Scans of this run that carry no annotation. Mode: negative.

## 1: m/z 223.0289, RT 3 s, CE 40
74.9909, 15%; 84.8671, 1%; 93.0015, 6%; 149.0102, 11%; 150.0117, 1%;
168.8943, 1%; 206.9980, 5%; 223.0288, 100%

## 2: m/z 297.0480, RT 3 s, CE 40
145.9982, 18%; 149.0101, 64%; 264.9861, 26%; 281.0156, 16%; 297.0481, 100%

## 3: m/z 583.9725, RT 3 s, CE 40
59.0335, 49%; 128.0889, 56%; 221.0056, 56%; 302.2849, 100%; 349.3003, 51%;
464.3836, 62%; 538.5626, 54%

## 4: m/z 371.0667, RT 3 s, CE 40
89.0434, 21%; 149.0103, 37%; 221.9147, 12%; 223.0282, 100%

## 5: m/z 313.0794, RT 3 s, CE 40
58.0030, 78%; 73.0751, 77%; 91.0217, 100%; 103.0006, 86%; 120.1221, 79%;
167.1490, 98%

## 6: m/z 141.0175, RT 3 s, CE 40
63.4010, 74%; 68.3279, 91%; 68.4661, 100%; 77.7914, 89%; 114.9697, 94%;
120.9631, 77%

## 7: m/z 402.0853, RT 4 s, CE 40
84.0245, 92%; 101.0707, 80%; 149.1212, 92%; 183.9886, 97%; 240.0707, 88%;
302.3017, 100%

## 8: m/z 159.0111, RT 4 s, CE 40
65.9435, 6%; 87.0262, 14%; 99.9261, 14%; 101.0054, 68%; 114.9496, 11%;
115.0207, 6%; 116.9290, 33%; 159.0111, 100%

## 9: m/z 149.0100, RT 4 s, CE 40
58.1493, 19%; 74.9912, 21%; 78.8511, 24%; 84.5954, 20%; 149.0101, 100%

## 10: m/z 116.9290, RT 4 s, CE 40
73.0745, 1%; 99.9261, 34%; 100.9260, 5%; 116.9289, 100%

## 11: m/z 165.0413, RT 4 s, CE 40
51.9724, 5%; 74.9910, 9%; 93.0023, 5%; 149.0102, 100%; 165.0416, 15%

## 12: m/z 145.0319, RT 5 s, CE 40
59.9565, 96%; 69.0265, 100%; 98.0305, 91%; 114.0168, 94%

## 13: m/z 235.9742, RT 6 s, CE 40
59.0140, 100%; 73.0699, 21%; 74.6383, 20%; 91.7839, 23%; 108.6017, 22%;
108.8762, 23%; 133.5489, 23%; 150.5157, 24%

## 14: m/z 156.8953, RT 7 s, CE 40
67.0285, 4%; 97.0662, 6%; 149.1364, 4%; 156.8953, 100%

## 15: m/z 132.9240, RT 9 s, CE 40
55.3934, 14%; 57.7964, 14%; 68.8335, 13%; 72.8156, 12%; 114.6803, 12%;
115.9209, 100%; 125.6231, 12%

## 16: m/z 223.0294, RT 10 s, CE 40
74.9911, 39%; 76.1010, 5%; 93.0015, 16%; 149.0105, 30%; 196.9018, 5%;
206.9974, 15%; 223.0286, 100%

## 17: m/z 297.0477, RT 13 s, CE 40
103.1160, 14%; 149.0099, 54%; 264.9859, 21%; 287.2080, 17%; 297.0476, 100%

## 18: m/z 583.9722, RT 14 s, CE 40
302.2778, 100%; 341.1129, 68%; 404.4884, 71%; 493.9949, 67%

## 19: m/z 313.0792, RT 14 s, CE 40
91.0224, 100%; 264.0002, 56%; 302.2772, 70%; 302.3115, 71%

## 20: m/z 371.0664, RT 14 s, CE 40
73.0237, 18%; 80.9511, 19%; 89.0427, 39%; 149.0098, 52%; 185.0765, 20%;
223.0283, 100%

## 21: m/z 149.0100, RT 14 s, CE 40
63.4389, 60%; 68.5946, 100%; 82.4848, 66%; 149.0103, 100%

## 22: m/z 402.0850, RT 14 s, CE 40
138.3385, 100%; 196.1760, 89%; 228.4887, 91%; 249.9276, 82%; 368.9155, 92%

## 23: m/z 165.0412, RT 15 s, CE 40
74.9910, 10%; 91.0226, 7%; 93.0013, 8%; 149.0100, 100%; 165.0410, 13%

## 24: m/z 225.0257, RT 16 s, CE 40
50.5896, 6%; 74.9908, 8%; 120.5269, 6%; 136.3381, 6%; 225.0261, 100%

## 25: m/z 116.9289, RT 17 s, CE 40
50.4528, 78%; 53.8231, 77%; 53.8264, 79%; 56.4823, 76%; 62.2834, 79%;
116.9291, 100%

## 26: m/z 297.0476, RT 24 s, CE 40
149.0097, 61%; 190.9045, 15%; 264.9847, 35%; 295.2407, 15%; 297.0482, 100%

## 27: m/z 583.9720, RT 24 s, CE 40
80.9673, 81%; 152.8652, 81%; 172.9590, 74%; 232.1987, 83%; 302.2716, 100%;
302.3073, 92%

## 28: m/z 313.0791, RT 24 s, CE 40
91.0223, 100%; 172.9535, 53%; 202.0155, 48%; 302.2802, 68%

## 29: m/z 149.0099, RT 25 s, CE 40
60.2684, 30%; 73.6603, 29%; 149.0097, 100%

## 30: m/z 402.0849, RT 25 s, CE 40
65.6713, 100%; 69.7170, 95%; 194.6692, 97%; 274.7584, 96%

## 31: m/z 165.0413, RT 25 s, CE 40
74.9911, 11%; 91.0227, 5%; 149.0100, 100%; 165.0415, 15%

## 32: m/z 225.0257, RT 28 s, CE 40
55.6691, 8%; 118.1793, 8%; 151.0074, 9%; 225.0264, 100%

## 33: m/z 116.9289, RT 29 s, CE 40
51.0059, 22%; 52.8420, 29%; 84.1304, 24%; 100.2012, 23%; 116.9287, 100%

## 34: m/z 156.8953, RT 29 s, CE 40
50.9006, 90%; 101.0517, 94%; 129.8982, 100%

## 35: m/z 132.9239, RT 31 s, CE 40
53.9077, 5%; 100.9344, 5%; 115.9210, 100%; 132.9243, 5%

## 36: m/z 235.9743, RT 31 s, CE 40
52.9692, 2%; 59.0141, 100%; 151.0782, 3%; 191.9852, 5%

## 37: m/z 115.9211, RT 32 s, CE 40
99.9261, 42%; 100.9264, 1%; 115.9210, 100%

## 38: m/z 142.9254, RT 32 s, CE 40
80.9547, 4%; 115.9210, 9%; 142.9253, 100%

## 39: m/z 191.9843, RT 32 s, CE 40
51.9124, 87%; 55.8266, 85%; 57.0710, 89%; 66.0277, 90%; 105.8146, 100%

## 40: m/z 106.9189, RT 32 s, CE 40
55.8214, 5%; 56.1447, 5%; 67.2323, 5%; 89.9260, 42%; 90.9237, 20%;
106.9189, 100%

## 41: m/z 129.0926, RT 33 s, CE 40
58.8017, 51%; 74.1384, 58%; 80.9664, 58%; 109.7096, 58%; 125.2921, 64%;
129.0927, 100%

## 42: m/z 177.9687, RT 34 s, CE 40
59.0140, 100%; 90.9238, 4%; 91.9315, 3%; 151.9531, 2%

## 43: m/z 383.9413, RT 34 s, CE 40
59.0140, 100%; 128.1035, 3%; 163.9534, 2%; 177.9678, 8%; 191.9843, 5%;
192.9659, 3%; 193.9639, 17%; 207.9792, 22%; 208.8911, 3%; 208.9500, 3%;
234.9761, 5%; 235.9739, 40%; 302.2701, 2%; 302.3034, 4%

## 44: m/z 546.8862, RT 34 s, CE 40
59.0141, 100%; 60.7480, 21%; 70.2066, 19%; 81.4712, 20%; 103.2880, 19%;
125.3523, 22%; 156.2871, 26%; 328.9142, 35%; 415.2407, 25%

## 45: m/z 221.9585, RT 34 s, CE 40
59.0140, 100%; 90.9236, 5%; 175.9541, 5%; 177.9686, 63%

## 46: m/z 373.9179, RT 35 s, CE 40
59.0140, 100%; 60.0174, 5%; 61.9885, 18%; 101.1383, 6%; 127.8377, 6%;
136.9369, 8%; 169.9100, 6%; 193.9632, 27%; 235.9741, 32%; 259.8348, 10%;
302.2811, 7%

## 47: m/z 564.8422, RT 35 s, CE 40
89.9293, 65%; 267.0680, 96%; 302.2708, 87%; 302.3059, 100%

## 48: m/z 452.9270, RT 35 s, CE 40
59.0140, 100%; 118.1081, 39%; 163.9902, 41%; 193.9646, 53%; 302.3063, 49%

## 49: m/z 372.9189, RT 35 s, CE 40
59.0141, 100%; 60.0175, 10%; 61.9886, 11%; 108.9233, 4%; 193.9648, 12%;
194.9632, 11%; 234.9769, 7%; 235.9745, 10%; 236.9724, 22%; 237.9779, 6%;
238.9707, 7%; 302.3095, 4%; 330.9114, 7%; 362.7199, 4%

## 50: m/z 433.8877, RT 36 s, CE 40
53.2954, 100%; 85.8003, 78%; 122.2337, 84%; 129.5804, 83%; 170.4209, 99%;
327.8493, 85%

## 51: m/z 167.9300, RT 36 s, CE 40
67.4257, 25%; 84.5538, 29%; 101.0888, 26%; 103.1902, 25%; 126.5109, 37%;
147.3558, 28%; 167.9305, 100%

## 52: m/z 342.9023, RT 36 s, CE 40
55.5856, 44%; 58.2880, 48%; 106.9191, 53%; 131.3862, 46%; 162.1108, 54%;
302.2808, 100%

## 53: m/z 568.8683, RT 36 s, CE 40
101.1325, 44%; 107.9760, 46%; 122.0629, 47%; 126.0021, 52%; 172.9367, 58%;
302.2697, 100%; 302.3097, 88%

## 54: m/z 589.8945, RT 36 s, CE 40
52.3568, 77%; 72.2742, 75%; 77.4669, 84%; 88.3490, 95%; 114.1718, 100%;
197.4742, 99%; 302.8666, 93%; 339.5150, 84%

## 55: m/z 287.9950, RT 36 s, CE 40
52.9757, 17%; 59.0141, 100%; 61.9596, 18%; 172.9494, 20%; 199.2100, 21%;
205.8140, 17%; 269.1684, 17%

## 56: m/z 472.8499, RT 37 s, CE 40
50.7643, 50%; 67.5178, 48%; 76.3667, 54%; 126.6934, 52%; 135.7649, 55%;
141.0783, 49%; 200.6349, 52%; 216.6424, 70%; 230.7212, 52%; 302.2738, 56%;
302.3064, 100%

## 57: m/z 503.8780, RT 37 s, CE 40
62.1577, 80%; 63.7179, 93%; 74.5832, 99%; 141.7365, 100%; 261.9531, 93%;
414.6233, 96%

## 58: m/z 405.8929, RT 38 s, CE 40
51.0188, 77%; 68.0247, 77%; 123.1040, 100%; 350.4258, 88%

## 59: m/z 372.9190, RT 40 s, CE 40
59.0140, 100%; 115.9210, 12%; 206.8134, 9%; 236.9710, 17%; 238.9697, 8%;
262.8665, 9%

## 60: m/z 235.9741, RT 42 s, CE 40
59.0140, 100%; 191.9846, 8%; 208.9511, 3%; 235.9741, 5%

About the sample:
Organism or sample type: Mus musculus
Acquired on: Thermo Q Exactive HF hybrid Orbitrap
Genotype: FMR1 knockout
Material: anterior cingulate cortex
This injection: treatment: KO; sample source: Anterior Cingulate Cortex; chromatography: Reversed phase; Thermo Hypersil GOLD aQ (100 x 2.1mm,1.9um)
Study: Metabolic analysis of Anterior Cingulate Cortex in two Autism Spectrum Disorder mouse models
